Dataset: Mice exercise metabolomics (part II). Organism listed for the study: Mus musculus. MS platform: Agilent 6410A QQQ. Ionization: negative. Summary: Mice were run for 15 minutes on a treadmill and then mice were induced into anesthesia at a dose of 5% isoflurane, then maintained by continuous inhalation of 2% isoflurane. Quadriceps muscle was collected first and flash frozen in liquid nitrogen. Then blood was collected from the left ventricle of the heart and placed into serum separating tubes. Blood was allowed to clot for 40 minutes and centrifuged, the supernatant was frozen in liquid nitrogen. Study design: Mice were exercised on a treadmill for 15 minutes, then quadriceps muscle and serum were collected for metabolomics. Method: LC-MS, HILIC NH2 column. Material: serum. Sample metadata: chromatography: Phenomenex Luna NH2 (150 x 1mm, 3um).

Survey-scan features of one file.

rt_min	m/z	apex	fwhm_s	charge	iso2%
18.79	116.028	1.6e4	6	-	-
18.79	377.996	9.3e3	9	-	-
18.79	300.019	8.5e3	6	-	-
18.79	431.116	3.4e3	8	1	-
18.79	134.039	3.4e3	8	-	-
18.79	416.102	2.3e3	10	-	-
18.80	378.993	3.4e4	8	1	10
18.80	417.099	7.2e3	9	1	9
18.80	456.971	4.8e3	8	1	14
18.85	173.008	4.0e3	9	-	-
18.85	206.970	2.4e3	9	-	-
18.95	288.916	5.4e3	11	-	-
19.02	184.988	2.5e4	9	1	-
19.02	340.943	3.2e3	8	-	-
19.02	247.046	3.0e3	15	-	-
19.12	232.927	2.2e4	28	-	-
19.12	210.934	7.2e3	28	-	-
19.14	197.045	3.9e3	6	-	-
19.14	197.813	2.8e3	24	-	-
19.19	175.049	7.5e3	20	-	-
19.19	233.931	3.7e3	15	-	-
19.20	286.915	1.4e4	42	-	-
19.20	154.951	6.5e3	41	-	-
19.20	312.913	3.4e3	9	-	-
19.22	288.912	5.9e3	31	-	-
19.24	286.914	1.4e4	30	-	-
19.24	172.961	1.2e4	68	1	-
19.24	233.927	4.0e3	29	-	-
19.27	312.911	2.9e3	13	-	-
19.30	207.072	4.6e3	64	-	-
19.34	244.958	6.6e3	8	-	-
19.34	234.923	4.2e3	21	1	-
19.34	400.909	3.6e3	10	-	-
19.35	322.934	1.0e4	9	-	-
19.35	78.964	8.9e3	7	-	-
19.35	323.938	7.8e3	8	-	-
19.35	245.961	4.5e3	8	-	-
19.35	148.971	3.8e3	7	-	-
19.35	401.913	3.4e3	9	1	-
19.35	335.966	3.1e3	4	-	-
